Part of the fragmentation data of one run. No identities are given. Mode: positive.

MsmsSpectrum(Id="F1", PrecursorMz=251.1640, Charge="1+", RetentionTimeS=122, msms={57.0230: 38, 58.9600: 100, 59.9581: 31, 94.9030: 13, 99.0741: 20, 109.0400: 13, 121.0020: 24, 134.1220: 12, 148.9760: 23, 149.9880: 31, 153.9910: 15, 195.8470: 21, 196.2091: 18, 235.1300: 69})

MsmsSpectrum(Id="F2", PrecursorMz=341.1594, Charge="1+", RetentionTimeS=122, msms={54.9221: 16, 56.9780: 4, 70.9640: 3, 72.9990: 64, 81.0800: 5, 83.1020: 3, 91.1040: 62, 99.0230: 100, 184.9951: 5, 225.0951: 3, 269.0141: 5, 323.0781: 3, 324.8400: 13, 325.1551: 8})

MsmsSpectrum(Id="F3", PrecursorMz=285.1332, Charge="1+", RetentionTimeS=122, msms={54.9580: 33, 62.9020: 39, 69.0180: 29, 85.0010: 29, 88.1220: 29, 89.0890: 33, 98.9970: 100, 142.0300: 60, 143.1091: 27, 144.1090: 51, 159.9030: 53, 160.8321: 50, 216.0060: 28, 268.8890: 74})

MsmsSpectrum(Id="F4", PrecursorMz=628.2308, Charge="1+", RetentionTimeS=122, msms={148.8280: 55, 221.8330: 41, 223.0730: 100, 227.1090: 74, 239.0390: 62, 240.0440: 84, 241.0400: 91, 243.1271: 34, 295.1261: 51, 296.9560: 35, 297.2630: 52, 300.8470: 45, 359.0110: 34, 372.2890: 50})

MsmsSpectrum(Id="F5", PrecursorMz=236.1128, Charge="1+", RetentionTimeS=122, msms={55.9910: 5, 57.0021: 16, 57.9360: 5, 58.8921: 3, 77.0220: 10, 95.0440: 33, 104.0990: 6, 105.0160: 7, 106.9700: 2, 140.9211: 51, 179.0561: 5, 180.0840: 11, 219.0440: 100})

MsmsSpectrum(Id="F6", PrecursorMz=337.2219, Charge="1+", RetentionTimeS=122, msms={56.9641: 26, 58.9151: 25, 84.9771: 45, 86.9901: 100, 99.0120: 16, 109.0971: 21, 121.0850: 22, 149.1380: 30, 167.0260: 16, 209.9431: 22, 221.1661: 20, 249.1090: 23, 301.1330: 24, 319.2420: 20})

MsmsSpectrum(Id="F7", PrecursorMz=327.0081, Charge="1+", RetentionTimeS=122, msms={57.0850: 7, 70.9391: 5, 72.9530: 7, 90.9350: 9, 98.9940: 35, 148.9270: 5, 154.0220: 4, 202.0911: 8, 221.0201: 73, 224.9560: 44, 229.0210: 6, 232.9051: 7, 239.1600: 100, 310.0390: 7})

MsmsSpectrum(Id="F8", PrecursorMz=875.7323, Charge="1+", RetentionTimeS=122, msms={132.9370: 14, 274.7270: 11, 305.8990: 19, 449.3310: 46, 449.9880: 17, 450.3540: 100, 506.9750: 13, 587.7280: 10, 606.9470: 11, 642.9521: 18, 648.4440: 13, 654.7890: 11, 663.8560: 20, 687.8140: 15})

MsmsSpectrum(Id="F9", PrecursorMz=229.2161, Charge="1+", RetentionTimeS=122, msms={54.9571: 6, 69.0021: 15, 73.0310: 4, 83.0301: 4, 88.1080: 6, 93.0260: 3, 95.1101: 4, 96.9910: 3, 100.0571: 100, 108.0711: 34, 109.1330: 4, 114.0921: 12, 115.0500: 7, 151.0660: 3})

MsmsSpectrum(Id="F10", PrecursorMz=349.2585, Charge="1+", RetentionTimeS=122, msms={98.9570: 90, 113.1121: 19, 121.0160: 24, 123.0871: 21, 133.1060: 32, 143.1260: 25, 147.0411: 78, 147.9130: 31, 170.9520: 100, 209.1470: 63, 232.2940: 18, 269.1280: 20, 286.0080: 37, 302.0940: 19})

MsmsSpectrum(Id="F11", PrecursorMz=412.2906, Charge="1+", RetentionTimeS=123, msms={59.0030: 21, 71.0410: 24, 86.9580: 45, 97.0831: 17, 100.0690: 100, 126.8550: 14, 182.0821: 22, 324.8921: 23, 328.0661: 15, 331.3870: 19, 341.1400: 16, 343.3290: 16, 356.2540: 15, 384.0240: 26})

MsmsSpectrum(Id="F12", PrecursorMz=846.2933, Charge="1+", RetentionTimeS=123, msms={149.0551: 23, 221.0930: 60, 225.2630: 21, 235.7841: 20, 239.1531: 100, 294.9990: 19, 295.3220: 19, 299.2100: 18, 338.7600: 23, 503.0251: 19, 535.9860: 30, 568.2181: 20, 592.3511: 24, 622.0261: 18})

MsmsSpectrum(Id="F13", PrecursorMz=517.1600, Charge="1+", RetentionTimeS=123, msms={72.9800: 28, 91.0881: 9, 221.1260: 100, 224.9670: 35, 225.2790: 18, 238.9710: 85, 295.1081: 21, 337.3760: 10, 354.9861: 15, 355.4230: 13, 359.1350: 8, 430.9671: 9, 446.9971: 9, 449.4510: 27})

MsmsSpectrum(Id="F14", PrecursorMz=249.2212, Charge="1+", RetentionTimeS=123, msms={56.9470: 35, 58.9230: 26, 95.0840: 14, 96.9400: 15, 118.1450: 46, 121.0820: 14, 123.0381: 16, 132.9321: 17, 137.1610: 15, 146.9690: 15, 159.9740: 16, 161.0780: 76, 193.0790: 100, 231.1430: 17})

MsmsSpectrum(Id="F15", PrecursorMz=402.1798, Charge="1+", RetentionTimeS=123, msms={99.0090: 100, 100.0580: 38, 171.1721: 23, 221.1400: 14, 222.0390: 25, 225.0390: 50, 226.0760: 54, 239.0300: 28, 240.0341: 30, 295.1510: 12, 295.9871: 21, 296.3050: 15, 300.0061: 17, 314.1500: 16})

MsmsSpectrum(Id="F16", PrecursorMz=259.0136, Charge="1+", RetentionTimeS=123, msms={54.9451: 33, 95.1311: 49, 99.1020: 96, 104.9970: 38, 110.9730: 59, 123.1110: 41, 129.0271: 64, 157.0201: 40, 158.9641: 87, 166.9711: 33, 175.0010: 58, 213.0100: 78, 215.0691: 100, 240.9760: 45})

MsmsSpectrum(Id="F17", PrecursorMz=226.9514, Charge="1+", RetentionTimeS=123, msms={54.9211: 100, 56.9700: 2, 73.0161: 19, 83.0561: 53, 84.9891: 2, 90.9641: 2, 95.1200: 2, 121.0530: 3, 123.0230: 2, 209.1801: 6})

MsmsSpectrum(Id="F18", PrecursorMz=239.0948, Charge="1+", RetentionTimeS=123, msms={56.9660: 54, 73.0710: 36, 80.9871: 26, 88.0860: 22, 91.0340: 69, 112.9111: 16, 126.0330: 24, 130.0680: 15, 130.9870: 19, 133.0380: 19, 139.1520: 18, 145.0161: 27, 158.0280: 33, 222.1360: 100})

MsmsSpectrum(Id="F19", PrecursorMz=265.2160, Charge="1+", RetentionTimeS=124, msms={42.9260: 29, 54.9000: 36, 56.9410: 49, 109.1050: 31, 121.1260: 35, 148.9061: 30, 162.9641: 31, 177.0251: 100, 189.0261: 28, 205.0900: 65, 209.2440: 34, 219.1460: 34, 224.0050: 31, 247.0451: 61})

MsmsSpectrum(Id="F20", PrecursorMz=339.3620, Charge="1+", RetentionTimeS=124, msms={56.9410: 100, 66.9900: 32, 68.9650: 80, 70.9340: 68, 80.9281: 64, 82.9740: 64, 85.0781: 37, 95.0481: 37, 97.0660: 94, 171.1870: 30, 220.8650: 31, 247.0030: 31, 257.2101: 33, 321.1261: 75})

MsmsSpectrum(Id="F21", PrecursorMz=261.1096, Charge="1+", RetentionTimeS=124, msms={54.9220: 35, 56.9220: 49, 68.9580: 53, 95.0810: 64, 114.0640: 62, 120.9570: 76, 135.0540: 49, 143.0911: 35, 149.0010: 81, 159.0091: 41, 159.9771: 100, 163.0160: 35, 218.9640: 59, 242.8010: 56})

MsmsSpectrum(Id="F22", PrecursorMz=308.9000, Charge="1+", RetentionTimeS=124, msms={57.0180: 5, 58.8890: 100, 64.9760: 10, 107.1290: 7, 113.0601: 6, 117.0670: 8, 120.9381: 6, 122.9770: 21, 153.1330: 8, 160.9820: 7, 162.9340: 5, 165.0380: 5, 201.0290: 5, 207.1701: 8})

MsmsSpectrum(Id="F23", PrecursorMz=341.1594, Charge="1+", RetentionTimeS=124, msms={57.0100: 26, 72.9250: 60, 91.0980: 52, 92.9820: 12, 99.1320: 23, 104.9870: 60, 124.9951: 23, 162.9830: 100, 202.1030: 36, 219.7930: 18, 220.1190: 59, 325.0070: 14, 325.3210: 21, 326.9770: 14})

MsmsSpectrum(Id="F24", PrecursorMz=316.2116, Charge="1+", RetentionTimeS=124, msms={56.9701: 99, 81.0170: 49, 81.9571: 40, 83.0440: 62, 91.9710: 51, 99.0020: 43, 109.0100: 38, 140.0771: 48, 149.0190: 41, 150.0520: 81, 202.9710: 80, 226.9720: 100, 281.3150: 54, 298.0970: 38})

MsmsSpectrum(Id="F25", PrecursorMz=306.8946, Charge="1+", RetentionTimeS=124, msms={58.9780: 5, 90.9201: 12, 97.0740: 6, 100.0910: 5, 111.0890: 6, 121.0551: 100, 134.9560: 5, 140.9331: 5, 150.9071: 5, 162.9520: 12, 213.0660: 32, 253.0811: 5, 261.0101: 6, 271.0041: 6})

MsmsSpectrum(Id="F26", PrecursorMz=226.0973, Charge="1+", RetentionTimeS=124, msms={54.9240: 10, 72.9580: 16, 91.0181: 8, 92.0740: 11, 100.0040: 19, 105.0151: 6, 148.9420: 31, 150.0141: 69, 178.0370: 12, 195.9271: 9, 200.9080: 9, 206.0211: 8, 210.0280: 8, 224.0720: 100})

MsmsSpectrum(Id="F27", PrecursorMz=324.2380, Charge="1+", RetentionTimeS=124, msms={56.9941: 30, 58.9880: 100, 87.0580: 49, 97.0781: 32, 100.9600: 44, 109.9400: 22, 113.0260: 19, 127.1611: 21, 161.0441: 20, 166.9201: 21, 172.9571: 20, 208.0470: 19, 240.0661: 22, 305.9780: 19})

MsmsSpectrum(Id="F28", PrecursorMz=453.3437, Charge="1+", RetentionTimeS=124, msms={100.1181: 46, 205.9761: 49, 208.9801: 40, 210.1400: 89, 247.9681: 42, 335.8040: 36, 390.1051: 36, 395.4510: 36, 405.1660: 33, 408.0090: 36, 410.9331: 37, 423.0840: 58, 435.2430: 100, 436.2700: 36})

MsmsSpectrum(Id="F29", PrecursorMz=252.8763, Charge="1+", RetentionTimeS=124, msms={56.9720: 38, 81.0170: 17, 96.9930: 15, 98.9880: 100, 109.0950: 19, 111.0950: 13, 113.1420: 12, 119.0121: 11, 123.0750: 19, 137.1010: 14, 141.0350: 36, 179.0081: 19, 197.0970: 43, 225.1521: 15})

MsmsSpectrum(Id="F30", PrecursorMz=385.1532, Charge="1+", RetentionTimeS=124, msms={73.0571: 18, 91.0601: 32, 149.0160: 34, 167.0511: 23, 168.9740: 19, 223.0980: 32, 224.9971: 48, 226.1991: 19, 227.0040: 100, 229.0220: 18, 238.9901: 42, 241.0660: 33, 297.0701: 20, 301.0450: 32})

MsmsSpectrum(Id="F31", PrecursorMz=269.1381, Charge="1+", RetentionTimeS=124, msms={54.9540: 34, 55.9390: 7, 56.9901: 18, 81.0700: 9, 82.9810: 8, 83.9990: 7, 95.1110: 6, 99.0340: 100, 100.0520: 54, 133.0620: 7, 158.0170: 8, 184.9780: 6, 196.0320: 7, 224.1181: 6})

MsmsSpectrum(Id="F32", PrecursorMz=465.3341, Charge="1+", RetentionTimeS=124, msms={56.9210: 9, 72.8820: 12, 74.0640: 12, 224.0501: 14, 337.0221: 10, 343.2301: 11, 343.9720: 15, 360.0990: 32, 361.0360: 11, 361.3600: 10, 361.9820: 100, 431.6900: 15, 432.0851: 48, 435.8900: 12})

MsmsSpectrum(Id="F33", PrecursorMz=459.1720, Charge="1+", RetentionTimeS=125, msms={73.0350: 36, 148.8940: 81, 150.0101: 41, 167.0210: 90, 220.9731: 72, 222.1700: 33, 224.9990: 87, 226.0860: 100, 226.9740: 27, 239.0430: 41, 240.0930: 73, 281.9690: 28, 298.9570: 44, 300.0140: 92})

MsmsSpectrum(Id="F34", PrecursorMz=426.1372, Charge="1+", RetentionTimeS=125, msms={57.0480: 9, 70.9921: 15, 81.0540: 3, 121.1301: 13, 139.0910: 32, 149.1320: 3, 157.0380: 2, 167.0640: 2, 185.1650: 28, 203.0340: 100})

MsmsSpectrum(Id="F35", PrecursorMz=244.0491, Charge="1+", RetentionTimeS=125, msms={54.9260: 91, 57.0190: 4, 73.0340: 23, 83.0130: 100, 85.0050: 9, 95.1260: 4, 111.9960: 10, 113.9950: 4, 121.1501: 4, 158.0240: 4, 159.8860: 20, 180.1121: 8, 216.1080: 12, 226.1510: 10})

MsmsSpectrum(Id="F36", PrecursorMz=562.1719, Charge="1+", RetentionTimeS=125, msms={141.8400: 59, 146.9141: 60, 171.1571: 53, 250.2160: 59, 340.1440: 54, 369.1640: 49, 383.0550: 64, 416.1690: 76, 456.8650: 66, 516.4070: 71, 523.8020: 63, 534.1300: 67, 536.3890: 64, 544.3391: 100})

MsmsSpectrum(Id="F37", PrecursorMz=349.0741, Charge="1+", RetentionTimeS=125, msms={85.0420: 10, 99.0741: 19, 99.9170: 9, 101.0881: 9, 111.1160: 8, 112.9820: 11, 119.0551: 8, 123.1310: 8, 147.0410: 100, 148.9601: 35, 204.9080: 10, 228.8290: 10, 233.0860: 11, 331.0191: 15})

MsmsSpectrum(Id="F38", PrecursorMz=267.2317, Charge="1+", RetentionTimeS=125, msms={57.0090: 100, 68.9320: 34, 81.0550: 52, 83.0540: 48, 84.8671: 39, 95.0261: 58, 97.0890: 41, 99.0310: 46, 109.1070: 29, 121.1200: 45, 123.0520: 69, 169.0371: 31, 213.0000: 32, 248.9701: 93})

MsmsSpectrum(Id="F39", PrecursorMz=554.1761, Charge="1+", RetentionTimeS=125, msms={166.8990: 27, 221.1440: 30, 221.8991: 33, 223.1330: 100, 225.9891: 38, 227.1050: 42, 239.1760: 39, 239.9680: 31, 241.1390: 93, 243.0851: 49, 297.0981: 80, 299.0710: 33, 301.0491: 54, 373.1840: 52})

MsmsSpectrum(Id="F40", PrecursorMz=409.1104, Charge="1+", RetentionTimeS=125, msms={83.1071: 77, 86.9240: 47, 101.0550: 100, 170.1531: 42, 219.1541: 45, 228.7831: 97, 317.0370: 44, 324.9500: 67, 341.7590: 64, 366.3950: 68, 376.3740: 69, 381.9520: 64, 392.3031: 46, 393.0440: 66})

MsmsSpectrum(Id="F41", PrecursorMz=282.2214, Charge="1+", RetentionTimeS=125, msms={56.9930: 45, 58.9440: 33, 64.9490: 20, 89.0330: 26, 91.0480: 29, 100.9671: 18, 144.9360: 18, 151.9020: 18, 196.9591: 41, 212.9680: 100, 236.1170: 21, 241.0101: 25, 247.1000: 19, 268.0570: 41})

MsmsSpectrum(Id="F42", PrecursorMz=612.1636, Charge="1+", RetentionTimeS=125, msms={148.9520: 13, 166.8600: 12, 221.0571: 13, 223.0500: 25, 238.9790: 20, 285.1150: 24, 286.8200: 14, 299.0750: 48, 300.9971: 19, 344.9020: 14, 354.9821: 46, 355.9880: 46, 357.0650: 100, 490.7950: 13})

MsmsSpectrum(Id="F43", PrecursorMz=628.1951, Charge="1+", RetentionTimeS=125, msms={73.0530: 63, 149.1030: 54, 166.9960: 78, 168.0580: 54, 222.8240: 99, 223.1610: 56, 225.1011: 94, 225.9101: 55, 227.8351: 66, 239.2440: 57, 239.9821: 91, 241.1130: 100, 297.0231: 80, 298.9621: 60})

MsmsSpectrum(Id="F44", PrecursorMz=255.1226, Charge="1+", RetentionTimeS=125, msms={55.0160: 41, 57.0350: 100, 69.0280: 76, 70.9560: 38, 83.0310: 38, 85.0770: 45, 95.0290: 32, 99.0991: 29, 109.0960: 37, 111.0410: 52, 123.0920: 30, 142.0120: 32, 195.0050: 30, 237.2390: 47})

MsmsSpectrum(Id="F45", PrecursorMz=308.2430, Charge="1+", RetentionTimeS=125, msms={57.0520: 22, 72.9640: 16, 89.1261: 13, 100.9720: 100, 111.0080: 9, 115.0920: 20, 121.0040: 22, 122.0040: 9, 129.0590: 18, 151.0921: 13, 185.2001: 8, 262.1840: 9, 289.9570: 8, 291.1500: 8})

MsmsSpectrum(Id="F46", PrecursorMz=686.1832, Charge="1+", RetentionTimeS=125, msms={73.0680: 26, 90.9421: 18, 166.9351: 20, 238.9391: 20, 342.9850: 19, 354.9980: 36, 356.0271: 34, 356.9510: 34, 358.8681: 39, 359.2811: 27, 359.9651: 22, 360.9310: 74, 429.1230: 31, 431.1011: 100})

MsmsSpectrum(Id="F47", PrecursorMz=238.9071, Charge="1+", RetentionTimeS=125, msms={56.9631: 17, 73.0100: 32, 88.9751: 35, 91.0180: 72, 95.0781: 18, 104.9940: 36, 109.0290: 16, 123.0790: 27, 132.9641: 18, 149.0600: 10, 162.9610: 13, 179.0741: 15, 182.9110: 10, 221.1270: 100})

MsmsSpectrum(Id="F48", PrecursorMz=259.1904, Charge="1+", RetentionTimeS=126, msms={54.9590: 34, 56.9700: 35, 99.0360: 35, 100.8990: 47, 111.0090: 57, 123.1131: 33, 129.0490: 38, 147.0480: 34, 157.0150: 47, 158.9500: 95, 175.0170: 35, 212.9220: 56, 214.9500: 100, 217.1271: 39})

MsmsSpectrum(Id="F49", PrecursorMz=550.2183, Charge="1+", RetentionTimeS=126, msms={221.2270: 32, 222.1360: 62, 223.0991: 67, 224.1190: 31, 224.9851: 36, 226.0281: 34, 227.0930: 45, 239.1331: 81, 240.0830: 68, 241.1450: 100, 242.0441: 39, 297.0891: 29, 371.0350: 24, 372.0611: 50})

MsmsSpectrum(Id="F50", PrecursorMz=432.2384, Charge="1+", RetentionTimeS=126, msms={89.0640: 7, 98.8950: 9, 111.0591: 5, 119.0780: 100, 132.9471: 12, 134.9480: 29, 147.0481: 4, 176.9400: 4, 181.0991: 4, 208.7610: 6, 343.9940: 5, 345.9040: 4, 361.7950: 6, 414.1860: 12})

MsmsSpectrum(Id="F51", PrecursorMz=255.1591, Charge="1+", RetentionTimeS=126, msms={54.9930: 38, 56.9061: 100, 68.9730: 44, 71.0011: 31, 83.0050: 46, 85.0010: 33, 95.0010: 34, 98.9840: 32, 109.1251: 44, 111.0851: 36, 114.0590: 32, 137.0280: 37, 142.0240: 33, 195.2050: 39})

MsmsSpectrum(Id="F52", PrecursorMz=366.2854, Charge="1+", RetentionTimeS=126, msms={58.9530: 73, 84.0380: 14, 87.9580: 26, 99.0891: 15, 101.0260: 100, 110.8790: 15, 123.1130: 16, 125.9970: 11, 157.0740: 33, 185.0420: 12, 213.1430: 21, 215.1660: 11, 243.1250: 15, 312.0851: 12})

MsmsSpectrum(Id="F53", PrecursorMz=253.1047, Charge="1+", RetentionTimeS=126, msms={56.9701: 52, 80.9740: 20, 85.0840: 19, 95.0720: 32, 97.0180: 29, 98.9890: 100, 109.0931: 29, 119.1230: 18, 123.0080: 31, 140.9910: 69, 151.1660: 22, 175.0950: 24, 179.0950: 31, 197.0540: 75})

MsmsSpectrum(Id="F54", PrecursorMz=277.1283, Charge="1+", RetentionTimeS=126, msms={54.9450: 8, 57.0590: 26, 68.9301: 8, 95.0590: 9, 133.0740: 11, 156.9721: 52, 159.0550: 25, 161.0930: 11, 183.1411: 12, 218.9881: 10, 220.8980: 20, 221.2331: 14, 235.1510: 100, 259.2160: 9})

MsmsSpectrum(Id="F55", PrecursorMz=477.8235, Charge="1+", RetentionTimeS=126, msms={73.0730: 42, 150.0201: 58, 222.0491: 67, 226.9481: 60, 227.9650: 48, 239.9100: 59, 241.0560: 91, 298.1810: 37, 299.0500: 51, 301.9431: 44, 356.0540: 68, 371.0881: 100, 371.9020: 64, 372.3380: 50})

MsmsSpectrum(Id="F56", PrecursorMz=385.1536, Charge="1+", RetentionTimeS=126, msms={57.0201: 12, 71.0150: 12, 72.9930: 19, 82.9661: 9, 101.0250: 39, 110.9790: 74, 129.0490: 100, 146.9421: 46, 227.0780: 21, 228.0321: 14, 241.0070: 9, 285.1220: 14, 355.1301: 16, 371.2521: 9})

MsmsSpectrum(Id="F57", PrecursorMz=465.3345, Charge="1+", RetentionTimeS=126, msms={91.0230: 59, 142.0081: 31, 160.8460: 30, 178.9750: 74, 222.9540: 31, 251.8420: 42, 311.1810: 32, 359.0990: 32, 360.8831: 32, 362.8481: 72, 393.0860: 100, 393.9301: 35, 416.6861: 31, 448.1901: 56})

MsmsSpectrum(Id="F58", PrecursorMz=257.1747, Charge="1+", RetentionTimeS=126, msms={55.0200: 14, 56.9011: 45, 69.0420: 16, 89.0200: 15, 94.9750: 19, 108.0100: 100, 109.1250: 16, 122.1571: 26, 136.0661: 49, 142.0311: 28, 183.1571: 19, 201.2231: 16, 229.1390: 29, 239.1011: 28})

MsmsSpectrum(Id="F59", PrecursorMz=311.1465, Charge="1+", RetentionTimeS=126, msms={56.9851: 7, 58.9021: 3, 68.9581: 4, 70.9730: 4, 72.9870: 18, 91.0040: 21, 97.1100: 3, 147.0500: 3, 221.1280: 66, 222.9351: 3, 224.9980: 45, 227.0140: 5, 239.0831: 100, 265.1431: 3})

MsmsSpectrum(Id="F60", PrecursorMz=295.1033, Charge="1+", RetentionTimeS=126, msms={54.9280: 36, 56.9851: 28, 59.0521: 23, 74.0630: 28, 83.0370: 25, 91.0501: 64, 99.0520: 100, 110.1070: 43, 226.0920: 43, 226.9450: 34, 228.0541: 92, 233.8080: 23, 252.1490: 22, 281.9020: 22})

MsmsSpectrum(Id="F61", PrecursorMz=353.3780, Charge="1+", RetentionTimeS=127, msms={56.9350: 69, 68.8990: 35, 70.9990: 32, 81.0580: 18, 83.0641: 21, 85.0341: 29, 99.0330: 100, 100.0181: 46, 101.0481: 32, 111.1501: 15, 123.1320: 19, 151.1190: 18, 230.0141: 34, 335.2111: 15})

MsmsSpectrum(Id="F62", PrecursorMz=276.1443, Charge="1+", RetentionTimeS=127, msms={54.8910: 10, 57.0021: 7, 87.1040: 6, 99.0550: 100, 135.0940: 8, 150.0520: 7, 186.8930: 10, 202.0461: 13, 204.1160: 25, 216.1700: 12, 222.0301: 19, 234.0380: 13, 257.8590: 10, 258.3190: 12})

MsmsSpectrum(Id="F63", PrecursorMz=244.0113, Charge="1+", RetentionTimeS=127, msms={54.9040: 95, 69.0570: 4, 72.9581: 23, 83.0191: 100, 84.9410: 8, 95.0561: 5, 111.9980: 7, 113.9901: 6, 121.0820: 7, 129.9100: 4, 159.9460: 23, 169.0420: 5, 215.9860: 14, 226.1660: 9})

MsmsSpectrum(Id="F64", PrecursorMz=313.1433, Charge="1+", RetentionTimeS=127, msms={54.9490: 53, 56.9951: 28, 81.1040: 41, 91.0270: 100, 92.0520: 55, 121.0280: 37, 139.1180: 74, 149.0800: 60, 149.9550: 28, 151.0280: 23, 184.9680: 22, 203.0800: 85, 225.0390: 30, 226.0820: 46})

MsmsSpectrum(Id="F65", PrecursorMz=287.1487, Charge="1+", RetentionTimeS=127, msms={56.9491: 16, 62.8910: 19, 69.0510: 72, 81.0200: 19, 82.9910: 17, 99.0240: 100, 111.1500: 58, 125.0220: 13, 143.0561: 12, 144.9741: 12, 161.0570: 18, 163.0571: 32, 170.9110: 13, 269.0910: 38})

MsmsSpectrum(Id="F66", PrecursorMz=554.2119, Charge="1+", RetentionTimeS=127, msms={222.0631: 27, 222.9930: 100, 226.1160: 45, 240.0320: 45, 240.9460: 72, 241.8600: 23, 242.2480: 21, 242.9831: 31, 267.0330: 37, 298.8741: 78, 303.1951: 31, 355.0780: 25, 370.9790: 39, 554.2130: 47})

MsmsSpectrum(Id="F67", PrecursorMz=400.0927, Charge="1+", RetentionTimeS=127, msms={56.9511: 31, 71.9810: 24, 87.9940: 100, 98.8990: 23, 110.9211: 32, 164.0851: 27, 199.0500: 100, 199.9570: 34, 214.1661: 35, 214.9100: 31, 258.7740: 38, 259.1301: 39, 299.9410: 30, 347.3630: 23})

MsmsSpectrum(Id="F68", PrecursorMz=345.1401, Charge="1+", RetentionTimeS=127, msms={69.0441: 20, 81.0630: 32, 91.1130: 37, 96.9300: 35, 108.0411: 100, 148.9910: 27, 184.7900: 32, 198.9070: 26, 224.0850: 95, 232.7441: 22, 240.9331: 24, 242.2640: 22, 253.8600: 21, 258.1840: 23})

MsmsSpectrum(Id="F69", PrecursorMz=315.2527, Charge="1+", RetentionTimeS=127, msms={55.0100: 58, 57.0150: 100, 70.9670: 29, 81.1021: 33, 91.0570: 42, 92.0020: 47, 96.9690: 50, 102.0890: 45, 139.0910: 55, 149.9361: 40, 150.9291: 41, 204.1140: 75, 215.8810: 46, 263.0760: 48})

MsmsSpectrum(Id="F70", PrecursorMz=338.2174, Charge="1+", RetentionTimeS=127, msms={56.9730: 10, 58.9410: 12, 85.0281: 8, 86.8650: 10, 97.0210: 12, 101.0421: 100, 221.0080: 7, 228.0400: 7, 235.7290: 9, 256.1920: 11, 262.2341: 11, 274.2500: 8, 279.9481: 10, 285.0581: 16})

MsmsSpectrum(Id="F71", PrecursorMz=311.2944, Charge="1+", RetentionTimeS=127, msms={57.0050: 13, 68.9690: 5, 70.9840: 4, 72.9640: 23, 82.9320: 5, 85.0761: 4, 91.0421: 19, 94.9830: 6, 101.0600: 4, 221.1230: 82, 225.0280: 44, 226.8260: 5, 237.9340: 4, 239.0000: 100})

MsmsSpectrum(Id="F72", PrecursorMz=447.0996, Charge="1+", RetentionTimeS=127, msms={56.9200: 11, 71.0130: 22, 73.0361: 14, 90.9820: 13, 99.0581: 27, 99.9840: 8, 149.1111: 100, 166.9471: 26, 224.9780: 8, 343.0150: 16, 359.0590: 21, 360.0170: 12, 360.8140: 28, 361.2080: 25})

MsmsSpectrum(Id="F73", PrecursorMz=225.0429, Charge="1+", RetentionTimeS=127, msms={54.9801: 100, 57.0301: 5, 69.0111: 5, 73.0000: 21, 84.9441: 3, 90.9171: 3, 95.0291: 5, 97.0691: 3, 107.0590: 4, 108.9980: 4, 121.0580: 5, 123.0240: 8, 148.9151: 2, 209.0450: 13})

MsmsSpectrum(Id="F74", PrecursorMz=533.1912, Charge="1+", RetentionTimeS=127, msms={73.0571: 11, 149.0910: 20, 149.9600: 12, 166.9881: 36, 221.0910: 44, 222.0760: 33, 224.8800: 50, 226.0781: 21, 226.9491: 14, 239.0230: 100, 239.9770: 49, 295.2640: 11, 299.0891: 21, 300.2190: 22})

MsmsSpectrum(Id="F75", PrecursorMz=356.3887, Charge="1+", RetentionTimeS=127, msms={56.9940: 35, 71.0850: 22, 72.9840: 78, 85.0870: 20, 92.0511: 23, 103.1191: 14, 112.9410: 15, 149.0730: 14, 165.1430: 13, 249.2361: 40, 284.9730: 55, 286.0140: 100, 321.1490: 18, 338.2541: 17})

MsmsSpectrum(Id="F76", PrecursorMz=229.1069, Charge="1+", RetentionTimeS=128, msms={54.8971: 17, 68.9441: 32, 81.0661: 7, 83.0410: 9, 88.0840: 13, 95.0400: 8, 97.0660: 7, 100.0770: 100, 108.0770: 80, 109.0661: 7, 114.0340: 14, 115.0310: 16, 123.0710: 6, 150.9991: 10})

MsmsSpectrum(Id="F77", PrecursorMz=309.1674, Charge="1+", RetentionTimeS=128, msms={56.9071: 18, 59.0010: 100, 90.9940: 4, 94.9221: 3, 97.0830: 3, 111.0820: 3, 117.0130: 12, 123.0620: 13, 135.0070: 3, 137.1731: 4, 151.0210: 3, 249.1640: 3, 273.0470: 4, 291.2090: 3})

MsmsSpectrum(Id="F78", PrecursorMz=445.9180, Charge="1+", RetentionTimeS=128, msms={72.9980: 25, 73.9970: 8, 91.0240: 21, 99.0540: 96, 148.9810: 10, 167.0760: 10, 208.8760: 19, 223.1250: 7, 225.0031: 11, 226.2020: 7, 342.0140: 15, 344.0010: 8, 358.9720: 19, 359.9110: 100})

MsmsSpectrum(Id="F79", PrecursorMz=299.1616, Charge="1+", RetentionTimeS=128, msms={54.9940: 31, 57.0431: 77, 69.0680: 25, 83.0251: 28, 90.9810: 17, 95.0551: 20, 99.0701: 19, 101.1180: 23, 109.1350: 19, 121.1531: 26, 123.1370: 23, 229.0600: 24, 281.0020: 100, 283.1391: 38})

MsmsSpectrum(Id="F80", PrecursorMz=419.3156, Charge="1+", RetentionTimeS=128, msms={56.9820: 20, 71.1031: 27, 72.0050: 13, 97.0300: 15, 101.0640: 19, 148.9341: 29, 149.9480: 21, 164.1740: 14, 171.1290: 100, 172.0431: 71, 197.0301: 10, 335.1160: 12, 375.0690: 15, 403.0000: 11})

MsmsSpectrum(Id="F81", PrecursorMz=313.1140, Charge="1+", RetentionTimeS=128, msms={54.9571: 43, 57.0631: 3, 79.0340: 3, 81.0331: 28, 91.1080: 100, 99.0860: 6, 148.9801: 42, 149.9671: 34, 153.1310: 3, 225.1411: 58, 225.9360: 3})

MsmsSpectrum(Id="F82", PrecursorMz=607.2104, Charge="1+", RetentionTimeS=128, msms={72.9761: 20, 149.0310: 53, 221.0060: 23, 221.9391: 43, 225.0230: 63, 225.8800: 20, 226.1870: 28, 239.1230: 100, 240.2120: 47, 279.0990: 24, 299.1190: 33, 300.1301: 22, 383.9030: 23, 497.4590: 33})

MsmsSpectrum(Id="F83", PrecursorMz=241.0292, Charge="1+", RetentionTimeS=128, msms={54.9480: 60, 69.0610: 65, 70.9140: 33, 83.0521: 68, 95.0690: 50, 97.1070: 56, 105.0330: 52, 109.0610: 40, 139.1450: 37, 149.0141: 35, 158.9500: 37, 196.9330: 100, 212.9670: 72, 223.1260: 62})

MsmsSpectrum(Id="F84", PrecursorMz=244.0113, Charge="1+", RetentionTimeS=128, msms={54.9690: 18, 69.0601: 51, 72.8761: 10, 83.0691: 20, 97.0880: 16, 109.0280: 13, 110.9310: 8, 115.0810: 100, 140.9850: 7, 161.9150: 14, 162.8480: 7, 168.9370: 7, 204.0950: 9, 217.9610: 9})

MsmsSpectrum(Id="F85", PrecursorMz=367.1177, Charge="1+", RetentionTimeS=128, msms={58.9730: 100, 64.9800: 25, 80.9260: 23, 84.9960: 48, 96.9801: 26, 124.9761: 20, 131.0770: 25, 184.1090: 19, 218.9311: 23, 226.0610: 70, 244.0500: 82, 252.9351: 20, 331.0150: 21, 349.0480: 21})

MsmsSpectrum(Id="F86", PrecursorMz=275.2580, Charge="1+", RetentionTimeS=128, msms={57.0130: 57, 71.0880: 36, 83.1121: 54, 89.0130: 57, 93.1100: 56, 107.0631: 44, 123.0631: 33, 147.0071: 38, 149.1020: 40, 177.0021: 34, 201.1531: 59, 215.1991: 51, 247.0540: 40, 257.0930: 100})

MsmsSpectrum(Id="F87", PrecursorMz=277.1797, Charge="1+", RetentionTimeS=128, msms={56.9350: 28, 59.9341: 100, 84.9560: 9, 95.0900: 11, 107.0080: 9, 133.1491: 12, 150.1640: 7, 158.1850: 12, 160.0250: 15, 162.9130: 7, 177.2040: 7, 214.9801: 7, 236.1240: 54, 260.1780: 10})

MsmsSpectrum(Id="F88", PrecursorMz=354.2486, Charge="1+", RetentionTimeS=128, msms={56.9810: 15, 58.9770: 74, 73.0221: 14, 86.9790: 100, 88.0830: 20, 98.9971: 11, 101.0610: 35, 103.0540: 26, 125.1420: 11, 142.0181: 15, 276.2731: 8, 291.2341: 8, 295.2400: 15, 319.3411: 24})

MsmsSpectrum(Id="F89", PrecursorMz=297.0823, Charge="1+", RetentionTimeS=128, msms={56.9550: 29, 80.9691: 28, 81.9640: 29, 89.0141: 24, 93.1290: 23, 98.9791: 62, 195.0561: 32, 226.0140: 64, 226.9730: 36, 227.9990: 100, 228.9211: 30, 230.0600: 29, 281.8460: 30, 284.0820: 51})

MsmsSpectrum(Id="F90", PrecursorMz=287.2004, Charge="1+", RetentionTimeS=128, msms={54.9440: 14, 56.8960: 11, 69.0701: 37, 71.0510: 10, 81.0480: 12, 99.0051: 100, 111.0740: 44, 117.0610: 14, 125.1620: 11, 162.0191: 15, 162.9280: 10, 174.9971: 13, 241.0351: 17, 269.1630: 17})

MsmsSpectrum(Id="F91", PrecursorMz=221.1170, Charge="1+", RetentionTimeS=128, msms={73.0021: 91, 74.0640: 51, 87.0870: 10, 91.0590: 100, 92.0270: 61, 95.0660: 9, 96.0301: 9, 105.9360: 4, 137.9540: 6, 140.0541: 5, 165.9940: 8, 176.1750: 4, 179.9690: 5, 204.0280: 62})

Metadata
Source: Homo sapiens
MS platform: Orbitrap Eclipse
Study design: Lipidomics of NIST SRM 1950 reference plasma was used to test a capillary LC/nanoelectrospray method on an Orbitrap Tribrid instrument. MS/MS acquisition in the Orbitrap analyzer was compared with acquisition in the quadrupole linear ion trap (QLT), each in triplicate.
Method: MS/MS in quadrupole linear ion trap
Material: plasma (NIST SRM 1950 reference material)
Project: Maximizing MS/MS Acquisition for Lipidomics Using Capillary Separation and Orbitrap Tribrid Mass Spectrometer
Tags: lipidomics, nanoLC, tribrid instrument
